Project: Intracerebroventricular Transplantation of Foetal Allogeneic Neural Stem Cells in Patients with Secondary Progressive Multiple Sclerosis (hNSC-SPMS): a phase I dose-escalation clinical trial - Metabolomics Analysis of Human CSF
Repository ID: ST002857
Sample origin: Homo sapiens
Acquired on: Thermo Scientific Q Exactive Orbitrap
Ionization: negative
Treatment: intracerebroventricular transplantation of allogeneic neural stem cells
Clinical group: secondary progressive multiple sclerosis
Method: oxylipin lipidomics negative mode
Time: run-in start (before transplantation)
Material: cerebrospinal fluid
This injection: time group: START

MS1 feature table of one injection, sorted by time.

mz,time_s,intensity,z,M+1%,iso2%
287.0618,219,5.0e4,-,-,-
286.0645,219,6.3e4,-,-,-
225.1127,219,6.2e4,-,-,-
118.9254,219,3.9e4,-,-,-
251.1287,219,2.9e4,-,-,-
193.0862,219,2.3e4,-,-,-
168.0187,219,2.2e4,-,-,-
449.1504,219,2.2e4,-,-,-
200.8581,219,1.9e4,-,-,-
239.1284,220,1.6e5,1,17,-
195.1384,220,3.0e5,1,13,-
223.3757,220,1.6e5,1,14,9
307.1168,220,3.1e4,-,-,-
401.2542,220,2.3e4,-,-,-
199.1332,220,8.6e4,-,-,-
222.6825,221,1.1e5,-,-,-
238.6763,221,5.9e4,-,-,-
269.1312,221,4.4e4,-,-,-
451.0225,222,5.1e4,-,-,-
309.1705,222,3.0e4,-,-,-
329.1969,222,2.0e4,-,-,-
159.8928,222,7.5e4,-,-,-
222.6825,223,8.8e4,-,-,-
501.2046,223,5.3e4,1,39,33
346.1774,223,3.2e4,-,-,-
329.2334,223,2.0e5,1,19,-
283.1917,223,4.4e4,-,-,-
397.2207,223,2.0e4,-,-,-
255.2328,224,2.1e5,1,19,-
315.1368,224,1.6e5,1,15,-
503.2286,224,1.5e5,1,34,-
558.1191,224,1.3e5,1,31,-
301.0057,224,1.1e5,-,-,-
259.0130,224,9.2e4,-,-,-
227.1649,224,8.6e4,-,-,-
345.2282,224,6.4e4,-,-,-
145.0858,224,5.0e4,-,-,-
284.9742,224,4.3e4,-,-,-
201.1127,224,3.9e4,-,-,-
559.0877,224,3.2e4,-,-,-
335.0459,224,3.2e4,-,-,-
171.0654,224,3.1e4,-,-,-
562.1260,224,2.8e4,-,-,-
697.4691,224,2.6e4,-,-,-
249.1531,224,2.4e4,-,-,-
552.1489,224,2.3e4,-,-,-
174.0010,224,2.0e4,-,-,-
182.1177,224,2.0e4,-,-,-
375.0244,224,2.9e5,1,29,-
357.0139,224,2.7e5,1,26,23
367.0292,224,2.0e5,1,26,47
129.0545,224,1.2e5,-,-,-
241.0022,224,1.2e5,-,-,-
282.9947,224,1.1e5,-,-,-
421.0842,224,8.2e4,-,-,-
323.2203,224,6.4e4,-,-,-
669.4377,224,5.6e4,1,48,-
573.3646,224,5.3e4,1,48,-
116.9196,224,5.1e4,-,-,-
517.2439,224,4.2e4,-,-,-
554.1247,224,3.8e4,-,-,-
658.1343,224,3.6e4,-,-,-
315.0214,224,3.1e4,-,-,-
626.1071,224,3.0e4,-,-,-
557.0867,224,2.6e4,-,-,-
522.0827,224,2.5e4,-,-,-
283.9943,224,2.5e4,-,-,-
243.1237,224,2.4e4,-,-,-
507.0303,224,2.1e4,-,-,-
283.1104,224,2.0e5,1,17,-
221.1543,224,1.8e5,1,12,-
315.0579,224,1.7e5,-,-,-
243.0178,224,7.1e4,-,-,-
405.0891,224,6.0e4,-,-,-
283.2644,224,5.7e4,-,-,-
208.9755,224,5.3e4,-,-,-
311.0630,224,4.0e4,-,-,-
353.0312,224,3.9e4,-,-,-
220.1463,224,3.8e4,-,-,-
225.3592,224,3.7e4,-,-,-
316.0572,224,3.6e4,-,-,-
271.0130,224,3.2e4,-,-,-
177.0911,224,2.5e4,-,-,-
411.0010,224,2.4e4,-,-,-
241.2168,224,2.3e4,-,-,-
317.0544,224,2.1e4,-,-,-
236.1050,225,2.4e5,1,11,-
361.1632,225,9.4e4,-,-,-
351.0344,225,9.3e4,-,-,-
160.9726,225,2.4e4,-,-,-
117.0544,225,2.0e5,-,-,-
431.2649,225,3.7e4,-,-,-
209.1540,225,2.5e4,-,-,-
705.3284,226,3.1e5,1,46,11
115.9194,226,2.9e5,-,-,-
309.0835,226,4.7e4,-,-,-
695.2998,226,3.5e4,-,-,-
431.2286,226,2.6e4,-,-,-
127.0386,226,2.4e4,-,-,-
255.1602,226,2.3e4,-,-,-
257.1757,226,2.2e5,1,19,-
467.2647,226,8.2e4,1,27,-
237.0436,226,6.6e4,-,-,-
253.0751,226,4.9e4,-,-,-
279.1580,226,4.7e4,-,-,-
331.2492,226,2.4e4,-,-,-
445.2961,227,4.4e4,-,-,-
393.2282,227,4.0e4,-,-,-
315.1810,227,3.4e4,-,-,-
438.2133,227,2.3e4,-,-,-
253.1441,227,2.2e4,-,-,-
343.2125,228,1.3e5,1,19,-
431.2196,228,5.6e4,-,-,-
365.1944,228,2.2e4,-,-,-
341.2332,228,3.0e4,-,-,-
285.1344,229,1.6e5,1,16,-
211.0606,229,4.5e4,-,-,-
431.2648,229,3.8e4,-,-,-
327.1638,229,2.7e4,-,-,-
411.2386,229,2.1e4,-,-,-
249.1128,229,1.9e4,-,-,-
375.0245,230,2.9e5,1,29,20
411.0013,230,3.9e4,-,-,-
394.2962,230,3.9e4,-,-,-
761.3549,230,2.5e4,1,49,-
315.1369,230,4.2e4,-,-,-
243.1964,231,9.4e4,1,15,-
425.0533,231,7.5e4,1,38,51
365.0342,231,4.3e4,-,-,-
168.0187,231,2.6e5,1,10,-
195.0143,231,2.4e5,-,-,-
431.0326,231,2.3e5,1,34,22
435.0820,231,7.3e4,1,32,-
387.9882,231,6.0e4,-,-,-
211.0458,231,5.9e4,-,-,-
449.0434,231,5.8e4,1,24,-
382.9492,231,5.5e4,-,-,-
353.0405,231,4.2e4,-,-,-
383.9501,231,4.0e4,-,-,-
378.9511,231,3.9e4,-,-,-
475.1974,231,3.6e4,-,-,-
277.0333,231,3.2e4,-,-,-
196.0139,231,3.2e4,-,-,-
624.0495,231,3.0e4,1,49,-
386.9525,231,2.4e4,-,-,-
151.9874,231,2.3e4,-,-,-
152.9670,231,2.1e4,-,-,-
157.1223,231,2.1e4,-,-,-
319.0334,231,1.9e4,-,-,-
209.0665,231,2.5e5,-,-,-
150.9877,231,1.8e5,-,-,-
483.9981,231,1.5e5,1,32,13
137.0263,231,1.1e5,-,-,-
275.0364,231,8.7e4,-,-,-
285.5673,231,7.3e4,-,-,-
384.9498,231,6.6e4,-,-,-
384.9901,231,6.3e4,-,-,-
323.1840,231,4.9e4,-,-,-
289.0588,231,4.5e4,-,-,-
381.9503,231,4.5e4,-,-,-
311.2228,231,3.9e4,-,-,-
495.2636,231,3.8e4,-,-,-
329.0913,231,3.6e4,-,-,-
439.1526,231,3.0e4,-,-,-
495.2995,231,3.0e4,-,-,-
213.0252,231,2.8e4,-,-,-
127.0382,231,2.8e4,-,-,-
210.0659,231,2.5e4,-,-,-
380.9490,231,2.4e4,-,-,-
226.9868,231,2.2e4,-,-,-
124.0391,231,2.0e4,-,-,-
223.3755,232,8.3e4,-,-,-
239.4451,232,5.8e4,-,-,-
243.0178,232,2.8e4,-,-,-
238.6774,232,2.8e4,-,-,-
327.2177,232,2.8e4,-,-,-
317.0541,232,2.0e5,-,-,-
351.0345,232,8.8e4,1,27,42
222.6789,232,7.1e4,-,-,-
201.1490,232,4.6e4,-,-,-
318.0535,232,3.4e4,-,-,-
253.1809,232,2.9e4,-,-,-
267.1232,232,1.9e4,-,-,-
448.0643,232,6.0e4,-,-,-
433.2808,232,2.0e4,-,-,-
273.1708,233,4.8e4,-,-,-
197.1539,233,3.4e4,-,-,-
501.0518,233,3.0e4,-,-,-
503.0485,233,2.2e4,-,-,-
585.2861,233,1.9e4,-,-,-
387.2864,233,2.7e5,1,19,-
241.1443,233,9.1e4,1,21,-
377.2580,233,2.8e4,-,-,-
573.3647,233,1.9e4,-,-,-
386.2913,234,4.0e4,-,-,-
357.0140,234,3.1e5,1,27,17
431.1839,234,2.3e5,1,22,-
285.1343,234,7.7e4,-,-,-
211.0606,234,7.5e4,-,-,-
421.1568,234,3.0e4,-,-,-
411.0012,234,2.7e4,-,-,-
393.1050,234,2.5e4,-,-,-
311.0630,234,6.0e4,-,-,-
225.1493,234,3.1e4,-,-,-
359.2439,234,2.4e4,-,-,-
302.0048,235,2.6e5,-,-,-
303.0024,235,2.1e5,-,-,-
427.0324,235,1.6e5,1,24,49
368.9931,235,1.2e5,-,-,-
228.9658,235,8.3e4,-,-,-
481.0877,235,4.4e4,-,-,-
347.0114,235,2.8e4,-,-,-
343.0527,235,2.6e4,-,-,-
304.0018,235,2.5e4,-,-,-
271.0130,235,2.4e4,-,-,-
181.1589,235,2.0e4,-,-,-
437.0613,235,9.9e4,1,35,103
150.0118,235,4.8e4,-,-,-
371.8102,235,4.4e4,-,-,-
355.0352,235,3.2e4,-,-,-
444.9958,235,2.7e4,-,-,-
417.0717,235,2.6e4,-,-,-
445.9939,235,2.1e4,-,-,-
150.9877,235,1.7e5,-,-,-
375.0603,235,1.1e5,-,-,-
222.6791,235,6.5e4,-,-,-
235.0072,235,4.7e4,-,-,-
370.3180,235,4.6e4,-,-,-
429.0473,235,4.3e4,-,-,-
249.1491,235,3.7e4,-,-,-
447.0642,236,1.7e5,-,-,-
224.0321,236,1.1e5,-,-,-
479.1083,236,5.2e4,1,40,-
283.1551,236,4.8e4,-,-,-
431.0327,236,2.6e5,1,34,17
282.9948,236,1.1e5,-,-,-
435.0821,236,7.0e4,-,-,-
337.0004,236,3.6e4,-,-,-
449.0616,236,3.5e4,-,-,-
283.9946,236,2.0e4,-,-,-
485.0203,236,2.0e4,-,-,-
527.0205,236,2.5e5,1,41,29
302.0227,236,8.6e4,-,-,-
436.9703,236,8.2e4,-,-,-
335.0033,236,6.9e4,-,-,-
562.9976,236,3.5e4,-,-,-
303.0202,236,3.2e4,-,-,-
595.0084,236,2.2e4,-,-,-
573.0264,236,2.2e4,-,-,-
438.9669,236,2.0e4,-,-,-
271.1916,237,1.2e5,1,15,-
266.1035,237,9.7e4,-,-,-
249.9780,237,3.7e4,-,-,-
564.9951,237,1.9e4,-,-,-
358.9933,237,3.6e4,-,-,-
507.2236,238,2.3e4,-,-,-
291.0160,238,1.7e5,-,-,-
269.2123,238,1.7e5,1,18,-
233.0280,238,1.0e5,-,-,-
320.1901,238,8.7e4,1,18,-
421.0301,238,8.3e4,1,31,-
439.0534,238,5.7e4,1,31,-
391.2703,238,5.4e4,-,-,-
292.0148,238,2.3e4,-,-,-
280.9887,238,1.9e4,-,-,-
376.0244,239,5.6e4,-,-,-
377.0211,239,3.7e4,-,-,-
201.9402,239,1.9e4,-,-,-
285.2072,239,2.7e5,1,17,-
307.1906,239,5.6e4,-,-,-
263.1287,239,4.2e4,-,-,-
388.3435,239,3.3e4,-,-,-
335.1174,239,2.4e4,-,-,-
284.9742,240,4.8e4,-,-,-
317.1064,240,2.4e4,-,-,-
345.0683,241,1.2e5,-,-,-
687.3176,241,9.7e4,-,-,-
501.0515,241,4.5e4,-,-,-
257.2122,241,4.3e4,-,-,-
493.0692,241,4.0e4,-,-,-
503.0485,241,2.6e4,-,-,-
222.6833,241,2.6e4,-,-,-
367.0140,241,5.2e4,-,-,-
407.2651,241,2.8e4,-,-,-
416.0016,241,1.3e5,1,30,-
680.0759,241,1.1e5,1,68,46
239.0230,241,9.9e4,-,-,-
688.3206,241,7.8e4,-,-,-
415.0027,241,4.1e4,-,-,-
452.9703,241,3.0e4,-,-,-
455.9851,241,2.9e4,-,-,-
353.0490,241,2.9e4,-,-,-
482.9908,241,2.6e4,-,-,-
202.9389,241,2.2e4,-,-,-
142.9950,241,2.2e4,-,-,-
297.5796,242,2.8e5,-,-,-
296.5114,242,2.4e5,-,-,-
133.0678,242,1.6e5,1,9,-
381.0535,242,1.6e5,-,-,-
558.0171,242,1.6e5,1,41,23
240.0635,242,1.3e5,-,-,-
313.4966,242,1.2e5,-,-,-
138.0259,242,8.6e4,1,18,-
382.0532,242,7.3e4,-,-,-
277.1443,242,5.4e4,-,-,-
297.5084,242,4.9e4,-,-,-
457.9686,242,4.2e4,-,-,-
403.1103,242,4.0e4,-,-,-
153.0577,242,3.9e4,-,-,-
299.5828,242,3.8e4,-,-,-
456.9680,242,3.7e4,-,-,-
151.0784,242,3.6e4,-,-,-
287.2223,242,3.4e4,-,-,-
179.0737,242,3.3e4,-,-,-
433.0120,242,3.3e4,-,-,-
194.0485,242,3.1e4,-,-,-
157.1223,242,2.9e4,-,-,-
325.2381,242,2.7e4,-,-,-
127.0384,242,2.4e4,-,-,-
102.9310,242,2.0e4,-,-,-
301.0409,242,3.1e5,1,8,-
159.0084,242,8.9e4,-,-,-
281.0151,242,6.3e4,-,-,-
296.5186,242,6.1e4,-,-,-
157.0972,242,5.1e4,-,-,-
458.9684,242,4.9e4,-,-,-
264.9831,242,4.8e4,-,-,-
222.6794,242,4.6e4,-,-,-
383.0510,242,4.3e4,-,-,-
343.0526,242,4.1e4,-,-,-
459.0020,242,3.2e4,-,-,-
111.0550,242,2.9e4,-,-,-
317.0543,242,1.7e5,-,-,-
451.0224,242,1.1e5,1,37,-
435.2959,242,8.2e4,-,-,-
455.9689,242,3.1e4,-,-,-
413.0027,243,6.8e4,1,32,-
525.0412,243,2.7e4,-,-,-
311.2226,243,2.1e4,-,-,-
458.0006,243,6.6e4,-,-,-
495.0487,244,3.0e5,1,36,22
485.0196,244,3.5e4,1,36,69
449.0431,244,1.7e5,1,35,-
541.0365,244,3.1e4,-,-,-
385.0813,245,3.1e4,-,-,-
393.1044,245,2.8e4,-,-,-
283.1376,245,2.6e4,-,-,-
157.0496,245,2.0e4,-,-,-
312.5055,245,2.6e4,-,-,-
389.2549,245,2.2e4,-,-,-
500.0905,245,2.1e4,-,-,-
215.1648,246,8.4e4,-,-,-
277.1809,246,8.4e4,1,22,-
371.2440,246,7.0e4,-,-,-
209.0122,246,5.1e4,-,-,-
315.1809,246,4.7e4,-,-,-
303.0199,246,2.1e4,-,-,-
301.0232,246,3.0e5,-,-,-
569.1713,246,8.9e4,1,31,-
365.0348,246,2.6e4,-,-,-
316.0204,246,2.1e4,-,-,-
431.0326,247,2.5e5,1,34,23
419.0508,247,1.4e5,1,27,15
425.0534,247,1.2e5,1,36,49
301.0058,247,1.2e5,-,-,-
375.0416,247,8.8e4,1,26,-
315.0215,247,8.1e4,-,-,-
247.1701,247,6.7e4,-,-,-
367.0139,247,4.9e4,-,-,-
302.0224,247,4.8e4,-,-,-
148.0506,247,2.1e4,-,-,-
747.3756,247,9.4e4,1,47,14
422.3277,247,3.4e4,-,-,-
307.1894,247,2.6e4,-,-,-
286.2104,247,2.4e4,-,-,-
391.2855,248,8.3e4,1,22,-
525.0412,248,5.6e4,1,44,-
329.0734,248,5.2e4,-,-,-
434.9909,248,2.5e4,-,-,-
229.1804,248,3.5e4,-,-,-
429.3009,249,1.8e5,1,27,-
393.1509,249,6.2e4,-,-,-
475.3065,249,5.3e4,-,-,-
315.1345,249,3.8e4,-,-,-
497.2889,249,3.3e4,-,-,-
387.1339,249,2.7e4,-,-,-
317.1064,249,2.7e4,-,-,-
283.2281,249,2.1e4,-,-,-
405.1066,249,2.0e4,-,-,-
277.1445,249,9.3e4,-,-,-
300.2181,249,3.1e4,-,-,-
127.0388,249,2.5e4,-,-,-
204.9398,249,2.4e4,-,-,-
311.0630,250,4.4e4,-,-,-
303.9886,250,3.3e4,-,-,-
239.4450,250,2.9e4,-,-,-
575.0702,250,2.2e4,-,-,-
387.2390,250,6.6e4,-,-,-
222.6837,250,2.6e4,-,-,-
304.9644,250,2.2e5,-,-,-
